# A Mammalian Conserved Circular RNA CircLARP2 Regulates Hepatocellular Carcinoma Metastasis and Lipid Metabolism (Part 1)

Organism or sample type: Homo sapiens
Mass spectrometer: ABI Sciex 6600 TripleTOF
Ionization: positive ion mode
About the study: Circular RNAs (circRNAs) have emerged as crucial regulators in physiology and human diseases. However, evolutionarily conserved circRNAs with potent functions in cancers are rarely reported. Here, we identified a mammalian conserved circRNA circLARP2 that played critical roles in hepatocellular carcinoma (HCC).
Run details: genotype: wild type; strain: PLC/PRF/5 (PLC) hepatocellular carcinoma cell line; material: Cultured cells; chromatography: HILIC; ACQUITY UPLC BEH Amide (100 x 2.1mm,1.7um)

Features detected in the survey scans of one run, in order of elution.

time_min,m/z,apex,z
17.45,981.8624,8.4e6,-
17.45,679.5649,7.0e6,1
17.45,885.7276,6.2e6,1
17.45,936.8215,4.2e6,-
17.45,621.4867,3.1e6,-
17.45,961.8299,3.0e6,-
17.45,288.2759,2.6e6,-
17.45,205.1947,2.4e6,-
17.45,1217.0962,2.4e6,-
17.45,256.2629,2.0e6,-
17.45,391.2836,1.8e6,-
17.46,991.9183,1.6e7,1
17.46,215.1791,9.3e6,-
17.46,259.2415,7.8e6,-
17.46,229.1946,6.1e6,-
17.46,1211.1385,6.1e6,1
17.46,273.2571,5.9e6,-
17.46,313.2882,4.7e6,-
17.46,217.1947,4.4e6,-
17.46,261.2572,4.0e6,-
17.46,614.5858,3.3e6,-
17.46,1220.1254,2.6e6,1
17.46,1246.1423,2.5e6,-
17.46,285.2569,2.1e6,-
17.46,1216.0939,1.6e6,-
17.46,509.4558,1.6e6,-
17.46,207.2105,1.5e6,-
17.46,873.7744,1.4e6,-
17.46,231.2100,1.2e6,-
17.47,1268.1248,8.3e6,-
17.47,1242.1091,5.9e6,1
17.47,587.5390,4.6e6,1
17.47,245.2257,2.6e6,-
17.47,562.4897,2.2e6,-
17.47,815.7458,1.6e6,-
17.47,255.2102,1.6e6,-
17.47,383.3661,1.4e6,-
17.47,286.2370,1.4e6,-
17.48,243.2103,1.3e7,-
17.48,257.2258,1.3e7,1
17.48,615.5339,1.1e7,1
17.48,287.2727,8.5e6,-
17.48,833.7767,6.8e6,-
17.48,247.2416,6.7e6,-
17.48,233.2258,6.1e6,-
17.48,983.8029,5.6e6,1
17.48,203.1791,5.5e6,-
17.48,201.1634,5.3e6,-
17.48,837.7315,3.7e6,-
17.48,982.8690,3.0e6,-
17.48,299.2727,2.5e6,-
17.48,260.2449,2.5e6,-
17.48,221.2258,2.3e6,-
17.48,274.2605,2.1e6,-
17.48,235.2415,1.9e6,-
17.48,647.5022,1.8e6,-
17.48,271.2414,1.5e6,-
17.48,842.7670,1.3e6,-
17.49,1289.1858,1.9e7,1
17.49,957.7864,9.4e6,1
17.49,1017.9347,5.8e6,1
17.49,367.3352,4.8e6,1
17.49,1294.1409,4.7e6,1
17.49,535.4719,4.6e6,1
17.49,649.5898,4.3e6,1
17.49,896.8052,2.6e6,-
17.49,818.7568,2.5e6,-
17.49,959.8275,1.9e6,-
17.49,279.2311,1.7e6,-
17.50,942.8438,1.3e7,1
17.50,697.5882,1.2e7,1
17.50,919.7695,8.9e6,1
17.50,1315.2007,8.2e6,1
17.50,858.7902,6.2e6,1
17.50,939.7734,5.6e6,1
17.50,561.4866,5.2e6,-
17.50,1321.1573,3.0e6,-
17.50,559.5068,2.9e6,-
17.50,675.5339,2.8e6,-
17.50,383.3299,1.9e6,-
17.50,1032.8913,1.8e6,-
17.51,913.7596,2.0e7,1
17.51,936.8347,1.9e7,1
17.51,1004.8617,1.7e7,1
17.51,891.7766,1.6e7,1
17.51,692.6331,1.2e7,1
17.51,887.7458,8.1e6,-
17.51,635.5387,7.0e6,1
17.51,589.5532,6.9e6,-
17.51,663.4521,4.8e6,-
17.51,1067.9412,4.3e6,1
17.51,844.7750,1.6e6,-
17.51,990.8448,1.6e6,-
17.52,537.5234,2.0e7,1
17.52,940.8297,1.7e7,1
17.52,609.5228,1.7e7,1
17.52,923.7439,7.5e6,1
17.52,865.7572,6.7e6,1
17.52,274.2734,3.8e6,-
17.52,966.8442,3.3e6,-
17.52,962.8500,3.3e6,-
17.52,311.2362,2.5e6,-
17.52,794.7590,2.0e6,-
17.53,897.7307,1.3e7,1
17.53,986.9077,1.3e7,1
17.53,1741.5250,7.3e6,-
17.53,599.5020,5.6e6,-
17.54,972.8938,1.2e7,1
17.54,921.8088,2.5e6,-
17.55,521.4913,3.3e6,-
17.57,885.7881,2.0e7,1
17.57,960.8930,2.0e7,1
17.57,1709.5525,1.4e7,1
17.57,1761.5833,1.2e7,1
17.57,871.7150,3.4e6,-
17.58,1735.5673,1.9e7,1
17.58,946.8759,1.8e7,1
17.58,339.2888,1.4e7,1
17.58,907.8416,1.4e7,-
17.58,1683.5363,5.9e6,1
17.58,959.8784,5.4e6,-
17.58,217.8517,3.5e6,-
17.60,934.8712,1.0e7,1
17.60,1742.5257,3.9e6,-
17.60,265.2520,3.4e6,-
17.61,1714.5059,3.6e6,-
17.64,893.7899,7.8e6,1
17.64,829.7234,4.2e6,-
17.65,313.2730,6.2e6,-
17.65,867.7765,5.0e6,1
17.65,604.5977,2.0e6,-
17.66,806.7575,1.4e7,1
17.66,655.5640,8.3e6,1
17.66,1005.8650,4.7e6,-
17.66,243.2101,4.5e6,-
17.66,257.2258,4.3e6,-
17.66,240.2680,3.8e6,-
17.66,811.7141,3.4e6,-
17.66,914.8891,3.2e6,-
17.66,1292.2045,2.9e6,-
17.67,933.7869,2.0e7,1
17.67,611.5389,1.1e7,1
17.67,959.8029,8.4e6,-
17.67,837.7311,7.3e6,1
17.67,1081.9590,6.9e6,1
17.67,875.7873,5.8e6,-
17.67,889.7585,5.6e6,-
17.67,849.7711,5.4e6,-
17.67,585.5232,3.5e6,-
17.67,863.7440,3.4e6,-
17.67,259.2415,3.4e6,-
17.67,681.5781,3.2e6,-
17.67,215.1789,2.4e6,-
17.67,922.8687,2.1e6,-
17.67,732.5509,2.1e6,-
17.67,338.3411,2.1e6,-
17.68,775.6347,7.4e6,1
17.68,983.8785,7.4e6,1
17.68,269.2106,2.5e6,-
17.68,383.3302,2.1e6,-
17.69,637.5542,6.5e6,-
17.69,920.8116,2.9e6,-
17.69,663.5699,2.2e6,-
17.69,949.8954,2.1e6,-
17.70,974.9072,7.6e6,-
17.70,960.8365,4.1e6,1
17.70,1000.9244,3.8e6,1
17.70,873.7969,3.4e6,-
17.70,899.8102,3.0e6,-
17.70,786.5996,2.6e6,-
17.70,1769.5551,2.2e6,-
17.70,788.6143,2.2e6,-
17.70,841.7938,2.1e6,-
17.70,520.5079,1.9e6,-
17.70,976.9161,1.8e6,-
17.71,915.7747,5.8e6,-
17.71,638.5576,4.5e6,-
17.71,965.8694,3.7e6,-
17.71,645.5798,3.3e6,-
17.71,761.5866,3.0e6,-
17.71,707.5962,2.0e6,-
17.71,703.5666,1.6e6,-
17.71,286.2369,1.3e6,-
17.72,817.7629,1.9e7,1
17.72,523.4714,1.3e7,1
17.72,677.5487,9.2e6,1
17.72,941.7893,5.9e6,-
17.72,592.5615,2.1e6,-
17.73,782.7577,1.6e7,1
17.73,791.7468,1.2e7,1
17.73,843.7784,9.5e6,1
17.73,911.7481,8.2e6,1
17.73,937.7599,4.0e6,1
17.73,1712.5272,1.8e6,-
17.73,279.2312,1.7e6,-
17.73,905.8781,1.4e6,-
17.74,888.8369,1.9e7,1
17.74,908.8092,1.6e7,1
17.74,627.5335,1.5e7,1
17.74,623.5021,1.1e7,1
17.74,1032.8928,9.4e6,1
17.74,643.5647,9.4e6,1
17.74,939.7752,6.6e6,1
17.74,885.7302,3.5e6,1
17.74,765.7313,3.2e6,1
17.74,1686.5122,2.7e6,1
17.74,615.5684,2.6e6,-
17.74,1011.8338,2.5e6,-
17.74,522.3547,1.8e6,-
17.74,878.8557,1.7e6,-
17.74,297.2420,1.6e6,-
17.76,865.7603,2.0e7,1
17.76,962.8514,1.0e7,1
17.76,970.8760,9.2e6,1
17.76,947.8017,7.4e6,-
17.76,787.7134,5.9e6,1
17.76,985.8176,3.4e6,1
17.76,843.7379,3.1e6,1
17.76,829.7025,2.9e6,-
17.77,653.5491,1.7e7,1
17.77,679.5647,1.3e7,1
17.77,968.8624,1.1e7,1
17.77,564.5067,1.1e7,-
17.77,872.8054,6.3e6,-
17.77,695.5746,4.7e6,-
17.77,924.8366,4.1e6,1
17.77,851.7447,3.8e6,-
17.77,615.5340,3.2e6,1
17.78,1324.1860,1.9e7,1
17.78,846.7890,1.4e7,1
17.78,887.8235,1.2e7,-
17.78,820.7737,8.2e6,1
17.78,383.3661,5.0e6,-
17.78,870.8622,2.3e6,-
17.78,950.8500,2.1e6,-
17.78,251.2000,2.0e6,-
17.78,391.2838,1.5e6,-
17.79,912.8357,2.0e7,-
17.79,898.8211,3.5e6,-
17.79,578.5588,2.2e6,-
17.79,896.8775,2.1e6,-
17.80,613.5542,8.0e6,1
17.80,951.7745,3.6e6,-
17.80,566.5505,3.1e6,-
17.80,592.5732,3.1e6,-
17.81,1302.2047,1.4e7,1
17.81,255.2101,8.0e6,-
17.81,301.2883,4.1e6,-
17.81,663.6063,3.9e6,-
17.81,552.5415,2.2e6,-
17.82,219.2102,2.0e7,-
17.82,217.1947,1.9e7,1
17.82,313.2881,1.7e7,1
17.82,261.2571,1.5e7,1
17.82,299.2727,1.1e7,-
17.82,245.2259,1.1e7,1
17.82,651.6063,1.0e7,1
17.82,285.2569,1.0e7,-
17.82,205.1946,9.2e6,-
17.82,1345.2488,8.9e6,-
17.82,737.6942,7.3e6,-
17.82,696.6623,7.2e6,1
17.82,327.3037,7.2e6,-
17.82,221.2260,6.9e6,-
17.82,235.2416,6.3e6,-
17.82,231.2102,4.9e6,-
17.82,207.2103,4.9e6,-
17.82,1347.2548,4.6e6,-
17.82,1014.9390,3.8e6,-
17.82,241.1945,3.6e6,-
17.82,386.3775,3.3e6,-
17.82,367.3351,3.2e6,-
17.83,935.8718,5.9e6,-
17.83,271.2415,4.3e6,-
17.83,381.3506,4.3e6,-
17.84,575.5387,2.0e7,1
17.84,642.6171,1.0e7,1
17.84,831.7790,3.2e6,-
17.85,694.6483,1.5e7,1
17.85,1267.2005,1.0e7,1
17.85,1346.2517,8.1e6,-
17.85,1277.1921,5.0e6,-
17.85,1015.9422,2.8e6,-
17.87,523.5075,1.4e7,1
17.87,921.8235,8.3e6,1
17.87,988.9234,8.0e6,1
17.87,895.8089,6.2e6,1
17.87,974.9063,5.5e6,1
17.87,551.5383,5.4e6,-
17.87,796.7730,4.7e6,-
17.88,938.8511,1.8e7,1
17.88,639.5694,7.8e6,1
17.88,720.6640,7.3e6,1
17.88,634.5815,6.9e6,-
17.88,962.9067,6.6e6,1
17.88,949.8960,3.7e6,-
17.88,854.7628,3.1e6,-
17.88,630.6171,3.0e6,-
17.88,217.8501,2.8e6,-
17.88,805.7635,2.8e6,-
17.88,341.3044,2.8e6,-
17.88,1298.1697,2.7e6,1
17.89,936.8016,1.7e7,1
17.89,913.8395,1.1e7,-
17.89,857.7549,7.5e6,-
17.89,858.7583,7.5e6,-
17.89,925.7608,7.2e6,1
17.89,899.7447,5.1e6,1
17.89,683.5955,3.0e6,-
17.89,615.5337,2.4e6,-
17.89,604.5979,1.7e6,-
17.91,553.5090,6.6e6,-
17.91,1032.8934,4.4e6,-
17.91,601.5538,4.0e6,-
17.91,726.6231,2.7e6,-
17.92,629.5491,1.7e7,1
17.92,961.8180,8.0e6,1
17.92,891.7762,7.7e6,1
17.92,1307.2317,5.8e6,1
17.92,1333.2499,5.3e6,1
17.92,699.6034,4.8e6,-
17.92,266.2837,4.7e6,-
17.92,917.7905,3.5e6,-
17.92,1011.9087,3.5e6,-
17.92,849.7700,2.8e6,-
17.92,604.5664,1.7e6,-
17.92,808.7734,1.8e7,1
17.92,1008.8932,1.5e7,1
17.92,240.2680,1.4e7,-
17.92,751.6347,1.4e7,1
17.92,813.7280,5.7e6,1
17.92,301.2884,5.0e6,-
17.92,1006.8784,4.5e6,1
17.92,632.6315,3.2e6,1
17.92,732.5520,2.8e6,-
17.92,874.7823,2.7e6,1
17.92,1033.9633,2.4e6,1
17.92,367.2838,1.8e6,-
17.93,772.6953,1.8e7,1
17.93,866.8142,1.6e7,1
17.93,949.8173,1.0e7,1
17.93,897.7845,9.5e6,1
17.93,1034.9086,8.6e6,1
17.93,687.6027,7.4e6,1
17.93,900.8380,4.5e6,-
17.93,1061.9292,4.5e6,1
17.93,602.5214,3.4e6,-
17.94,923.8008,1.8e7,1
17.94,777.6505,9.6e6,1
17.94,990.8814,1.7e6,-
17.94,927.8530,1.6e6,-
17.95,617.5493,1.5e7,1
17.95,939.7751,2.1e6,1
17.96,591.5336,2.0e7,1
17.96,916.8689,1.6e7,1
17.96,593.5489,1.4e7,1
17.96,893.7900,1.4e7,1
17.96,871.8109,1.2e7,1
17.96,617.5844,1.2e7,1
17.96,883.7502,8.8e6,1
17.96,964.8677,8.5e6,-
17.96,932.9028,6.0e6,1
17.96,509.4919,5.4e6,1
17.96,1060.9265,5.1e6,-
17.96,536.5112,4.3e6,-
17.96,803.6669,4.0e6,-
17.96,963.8554,3.9e6,-
17.96,1712.5663,3.8e6,1
17.96,947.9215,3.5e6,-
17.96,1707.6088,3.4e6,1
17.96,1348.2624,3.4e6,-
17.96,671.5971,3.0e6,-
17.96,998.9070,2.7e6,1
17.96,566.5216,2.5e6,-
17.96,952.8677,2.5e6,-
17.96,913.7591,1.9e6,-
17.96,307.2989,1.8e6,-
17.96,665.5872,1.6e6,-
17.98,1681.5928,8.9e6,1
17.98,906.8846,6.3e6,1
17.98,921.9049,4.3e6,-
17.98,962.8531,3.4e6,-
17.99,798.7104,1.9e7,1
17.99,857.7333,1.2e7,1
17.99,1655.5792,7.1e6,1
17.99,655.5645,6.9e6,1
17.99,1686.5473,6.6e6,1
17.99,682.6490,5.1e6,-
17.99,1629.5614,4.1e6,1
17.99,936.8376,3.4e6,-
17.99,996.8959,2.6e6,-
17.99,682.5833,1.2e6,-
18.00,793.7627,1.7e7,1
18.00,1660.5341,6.0e6,1
18.01,920.8989,6.6e6,-
18.01,965.8714,6.0e6,-
18.01,1634.5155,4.4e6,1
18.01,894.8820,2.9e6,1
18.01,926.8520,2.6e6,-
18.02,695.5747,1.7e7,1
